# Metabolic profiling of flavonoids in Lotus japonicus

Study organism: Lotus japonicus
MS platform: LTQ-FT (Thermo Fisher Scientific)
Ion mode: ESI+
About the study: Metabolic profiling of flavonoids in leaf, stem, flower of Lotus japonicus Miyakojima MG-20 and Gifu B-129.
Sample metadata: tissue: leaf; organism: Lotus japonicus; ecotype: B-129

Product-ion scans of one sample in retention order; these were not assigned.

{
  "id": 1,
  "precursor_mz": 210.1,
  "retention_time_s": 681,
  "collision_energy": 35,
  "masses": [175.0,192.9,194.0],
  "heights": [82,1000,53]
}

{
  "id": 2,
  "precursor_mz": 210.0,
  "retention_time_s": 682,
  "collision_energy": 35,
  "masses": [174.9,192.9,194.1],
  "heights": [71,1000,35]
}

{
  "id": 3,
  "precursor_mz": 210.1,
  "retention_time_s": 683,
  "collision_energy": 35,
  "masses": [175.0,192.9,194.0],
  "heights": [78,1000,55]
}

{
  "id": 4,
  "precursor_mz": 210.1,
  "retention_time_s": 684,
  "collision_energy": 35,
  "masses": [175.0,192.9,194.0],
  "heights": [65,1000,50]
}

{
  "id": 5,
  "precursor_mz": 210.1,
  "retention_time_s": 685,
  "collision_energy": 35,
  "masses": [174.9,192.9,194.0],
  "heights": [64,1000,50]
}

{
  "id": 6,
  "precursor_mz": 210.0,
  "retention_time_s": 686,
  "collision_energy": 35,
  "masses": [174.9,192.9,193.9],
  "heights": [72,1000,52]
}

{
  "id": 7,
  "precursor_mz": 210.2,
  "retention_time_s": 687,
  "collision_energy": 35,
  "masses": [174.9,192.9,194.0],
  "heights": [88,1000,64]
}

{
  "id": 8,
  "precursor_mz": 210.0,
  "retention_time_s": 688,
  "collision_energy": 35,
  "masses": [175.0,192.9,194.0],
  "heights": [80,1000,60]
}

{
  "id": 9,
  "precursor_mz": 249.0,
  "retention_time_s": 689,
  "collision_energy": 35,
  "masses": [101.0,115.0,117.0,173.0,174.3,175.1,231.0],
  "heights": [58,292,119,1000,34,66,48]
}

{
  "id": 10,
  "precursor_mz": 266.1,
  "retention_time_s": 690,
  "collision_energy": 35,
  "masses": [249.1],
  "heights": [1000]
}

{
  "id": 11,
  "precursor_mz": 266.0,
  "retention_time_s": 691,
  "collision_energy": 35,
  "masses": [249.1],
  "heights": [1000]
}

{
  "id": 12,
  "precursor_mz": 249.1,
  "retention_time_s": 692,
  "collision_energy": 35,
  "masses": [101.0,114.9,117.0,173.0,174.0,175.1,231.0],
  "heights": [65,322,125,1000,42,90,71]
}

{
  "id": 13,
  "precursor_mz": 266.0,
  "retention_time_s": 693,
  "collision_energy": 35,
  "masses": [249.0],
  "heights": [1000]
}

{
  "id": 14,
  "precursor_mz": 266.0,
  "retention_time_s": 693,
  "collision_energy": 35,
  "masses": [249.0],
  "heights": [1000]
}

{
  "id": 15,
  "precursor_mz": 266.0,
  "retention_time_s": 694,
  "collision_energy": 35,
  "masses": [249.1],
  "heights": [1000]
}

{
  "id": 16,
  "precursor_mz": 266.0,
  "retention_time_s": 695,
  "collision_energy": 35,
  "masses": [249.0],
  "heights": [1000]
}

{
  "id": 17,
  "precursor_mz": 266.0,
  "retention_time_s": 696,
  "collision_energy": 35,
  "masses": [249.1],
  "heights": [1000]
}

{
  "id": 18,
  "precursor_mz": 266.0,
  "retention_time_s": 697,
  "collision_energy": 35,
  "masses": [248.5,249.2],
  "heights": [71,1000]
}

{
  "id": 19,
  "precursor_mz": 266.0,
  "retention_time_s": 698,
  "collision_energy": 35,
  "masses": [249.1],
  "heights": [1000]
}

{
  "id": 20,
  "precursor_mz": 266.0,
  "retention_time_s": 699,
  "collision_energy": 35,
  "masses": [249.0],
  "heights": [1000]
}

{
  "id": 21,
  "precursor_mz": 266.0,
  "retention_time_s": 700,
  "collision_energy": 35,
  "masses": [249.0],
  "heights": [1000]
}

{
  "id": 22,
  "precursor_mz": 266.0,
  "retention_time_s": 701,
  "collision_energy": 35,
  "masses": [249.0],
  "heights": [1000]
}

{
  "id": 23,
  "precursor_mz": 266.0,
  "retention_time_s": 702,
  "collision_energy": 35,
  "masses": [249.0],
  "heights": [1000]
}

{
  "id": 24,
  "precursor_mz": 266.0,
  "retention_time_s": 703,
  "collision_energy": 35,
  "masses": [249.0],
  "heights": [1000]
}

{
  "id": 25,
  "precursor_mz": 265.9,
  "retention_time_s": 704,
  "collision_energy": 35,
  "masses": [248.6,249.2],
  "heights": [85,1000]
}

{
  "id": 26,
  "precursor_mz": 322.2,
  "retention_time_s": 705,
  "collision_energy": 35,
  "masses": [158.0,175.0,176.0,193.1,194.1,233.1,304.1],
  "heights": [52,25,105,1000,63,40,52]
}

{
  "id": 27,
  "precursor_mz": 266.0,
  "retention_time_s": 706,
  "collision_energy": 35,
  "masses": [249.0],
  "heights": [1000]
}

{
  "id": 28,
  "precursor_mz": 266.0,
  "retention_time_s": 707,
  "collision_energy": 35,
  "masses": [248.5,249.2],
  "heights": [86,1000]
}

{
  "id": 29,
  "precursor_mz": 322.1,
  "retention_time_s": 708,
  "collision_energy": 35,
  "masses": [158.0,175.0,176.0,193.1,194.1,233.1,304.1],
  "heights": [58,21,111,1000,70,34,60]
}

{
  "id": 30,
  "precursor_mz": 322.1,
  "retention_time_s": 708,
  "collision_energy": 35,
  "masses": [158.0,175.2,176.1,193.1,194.2,233.0,304.1],
  "heights": [59,29,108,1000,80,54,54]
}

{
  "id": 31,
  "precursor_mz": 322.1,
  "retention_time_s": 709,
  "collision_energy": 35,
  "masses": [158.1,175.1,176.1,193.0,194.2,233.0,304.1],
  "heights": [58,28,108,1000,71,37,51]
}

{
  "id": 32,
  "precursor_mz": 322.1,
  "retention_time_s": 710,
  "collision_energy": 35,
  "masses": [158.1,175.2,176.1,193.0,194.1,233.0,304.2],
  "heights": [52,25,99,1000,77,48,60]
}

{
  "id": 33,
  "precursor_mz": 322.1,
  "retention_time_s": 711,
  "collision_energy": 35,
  "masses": [158.1,175.1,176.0,193.0,194.2,233.1,304.1],
  "heights": [54,22,118,1000,62,44,55]
}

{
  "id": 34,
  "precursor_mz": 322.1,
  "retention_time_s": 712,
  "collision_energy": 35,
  "masses": [158.0,175.1,176.1,193.1,194.0,233.1,304.1],
  "heights": [51,23,120,1000,69,47,61]
}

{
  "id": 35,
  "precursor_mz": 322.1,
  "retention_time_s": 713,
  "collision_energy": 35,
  "masses": [158.1,175.1,176.0,193.0,194.1,233.1,304.2],
  "heights": [60,25,110,1000,71,47,53]
}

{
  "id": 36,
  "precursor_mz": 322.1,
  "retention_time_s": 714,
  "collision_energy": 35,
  "masses": [158.0,175.0,176.0,193.1,194.1,233.1,304.1],
  "heights": [52,27,119,1000,68,41,60]
}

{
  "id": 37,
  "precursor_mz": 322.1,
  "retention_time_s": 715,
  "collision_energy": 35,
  "masses": [158.0,175.2,176.1,193.0,194.1,233.1,304.1],
  "heights": [60,34,113,1000,89,52,72]
}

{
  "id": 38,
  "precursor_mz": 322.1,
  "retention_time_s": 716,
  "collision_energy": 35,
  "masses": [158.1,175.1,176.0,193.1,194.1,233.1,304.1],
  "heights": [55,30,97,1000,62,48,64]
}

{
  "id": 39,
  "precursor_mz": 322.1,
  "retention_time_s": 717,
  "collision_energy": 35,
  "masses": [158.0,175.1,176.1,193.1,194.1,233.1,304.1],
  "heights": [58,30,105,1000,69,43,55]
}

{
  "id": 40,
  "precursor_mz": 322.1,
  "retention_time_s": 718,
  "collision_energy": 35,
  "masses": [158.0,175.0,176.0,193.1,194.1,233.1,304.1],
  "heights": [48,26,118,1000,58,46,53]
}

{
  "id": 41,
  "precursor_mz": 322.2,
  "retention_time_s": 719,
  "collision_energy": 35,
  "masses": [158.0,175.1,176.0,193.1,194.1,233.0,304.0],
  "heights": [57,30,109,1000,76,42,54]
}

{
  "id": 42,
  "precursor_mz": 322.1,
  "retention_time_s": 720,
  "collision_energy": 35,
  "masses": [158.0,175.0,176.0,193.0,194.1,233.1,304.1],
  "heights": [48,21,127,1000,85,38,60]
}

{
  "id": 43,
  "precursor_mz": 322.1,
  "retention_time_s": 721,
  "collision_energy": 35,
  "masses": [158.1,175.0,176.0,193.0,194.1,233.1,304.1],
  "heights": [55,24,106,1000,66,51,81]
}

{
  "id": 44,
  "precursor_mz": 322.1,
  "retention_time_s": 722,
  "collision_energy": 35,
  "masses": [158.0,175.0,176.0,193.1,194.2,233.1,304.1],
  "heights": [50,24,102,1000,66,43,59]
}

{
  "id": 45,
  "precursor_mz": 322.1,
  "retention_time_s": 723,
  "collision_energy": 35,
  "masses": [158.0,175.1,176.0,193.1,194.1,233.1,304.1],
  "heights": [51,22,98,1000,75,36,49]
}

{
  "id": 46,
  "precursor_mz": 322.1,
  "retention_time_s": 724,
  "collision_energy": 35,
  "masses": [158.1,175.0,176.1,193.1,194.1,233.2,304.1],
  "heights": [49,22,121,1000,71,50,55]
}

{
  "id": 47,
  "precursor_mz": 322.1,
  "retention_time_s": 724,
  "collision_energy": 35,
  "masses": [158.1,175.1,176.0,193.1,194.1,233.0,304.2],
  "heights": [49,24,98,1000,61,44,56]
}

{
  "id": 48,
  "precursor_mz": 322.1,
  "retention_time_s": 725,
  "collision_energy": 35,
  "masses": [158.0,175.0,176.0,193.0,194.1,233.1,304.1],
  "heights": [47,28,117,1000,68,47,60]
}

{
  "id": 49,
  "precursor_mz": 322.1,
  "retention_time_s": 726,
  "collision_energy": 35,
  "masses": [158.1,175.0,176.0,193.1,194.2,233.1,304.1],
  "heights": [48,29,135,1000,75,34,64]
}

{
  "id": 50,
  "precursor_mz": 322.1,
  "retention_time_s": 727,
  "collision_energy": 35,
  "masses": [158.0,175.1,176.1,193.1,194.2,233.1,304.1],
  "heights": [49,33,122,1000,70,42,62]
}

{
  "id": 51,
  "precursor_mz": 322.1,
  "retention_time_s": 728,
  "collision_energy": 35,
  "masses": [158.0,175.0,176.1,193.0,194.1,233.0,304.1],
  "heights": [58,23,109,1000,78,38,59]
}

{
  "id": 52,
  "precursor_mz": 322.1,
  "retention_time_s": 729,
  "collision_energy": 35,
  "masses": [158.1,175.1,176.1,193.0,194.0,233.1,304.2],
  "heights": [66,29,107,1000,68,38,47]
}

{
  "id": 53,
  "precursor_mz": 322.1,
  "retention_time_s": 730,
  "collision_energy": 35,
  "masses": [158.1,175.1,176.1,193.1,194.1,233.0,304.1],
  "heights": [50,24,109,1000,67,47,45]
}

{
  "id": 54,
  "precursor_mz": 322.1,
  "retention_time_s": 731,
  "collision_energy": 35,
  "masses": [158.1,175.0,176.0,193.1,194.1,233.1,304.1],
  "heights": [48,22,110,1000,79,36,62]
}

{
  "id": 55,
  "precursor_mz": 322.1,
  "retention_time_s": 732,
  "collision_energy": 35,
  "masses": [158.0,175.1,176.0,193.1,194.1,233.1,304.1],
  "heights": [53,35,119,1000,65,42,64]
}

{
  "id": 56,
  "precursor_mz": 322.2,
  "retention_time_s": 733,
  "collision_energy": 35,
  "masses": [158.0,175.1,176.0,193.1,194.0,233.1,304.1],
  "heights": [51,22,100,1000,67,46,65]
}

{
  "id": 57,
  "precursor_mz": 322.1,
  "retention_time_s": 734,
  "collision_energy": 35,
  "masses": [158.0,175.0,176.0,193.1,194.1,233.1,304.1],
  "heights": [51,26,101,1000,71,42,61]
}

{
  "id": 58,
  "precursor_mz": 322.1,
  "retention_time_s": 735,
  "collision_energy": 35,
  "masses": [158.0,175.1,176.0,193.1,194.2,233.0,304.1],
  "heights": [47,23,98,1000,64,36,62]
}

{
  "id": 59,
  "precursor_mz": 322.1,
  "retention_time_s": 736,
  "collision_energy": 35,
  "masses": [158.0,175.1,176.0,193.1,194.1,233.1,304.1],
  "heights": [50,21,115,1000,70,47,55]
}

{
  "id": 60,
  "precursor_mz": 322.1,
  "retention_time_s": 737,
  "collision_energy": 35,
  "masses": [158.0,175.1,176.1,193.1,194.2,233.1,304.1],
  "heights": [46,21,112,1000,74,32,54]
}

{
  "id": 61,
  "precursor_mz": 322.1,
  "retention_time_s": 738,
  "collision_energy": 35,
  "masses": [158.0,175.1,176.0,193.1,194.2,233.1,304.1],
  "heights": [52,28,96,1000,68,49,52]
}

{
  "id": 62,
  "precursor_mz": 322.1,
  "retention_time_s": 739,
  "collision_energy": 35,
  "masses": [158.2,175.0,176.0,193.0,194.1,233.1,304.2],
  "heights": [51,28,110,1000,62,41,57]
}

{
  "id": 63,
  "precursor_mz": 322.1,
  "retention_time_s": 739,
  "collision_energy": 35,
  "masses": [158.1,175.1,176.0,193.1,194.2,233.0,304.1],
  "heights": [51,22,120,1000,63,42,61]
}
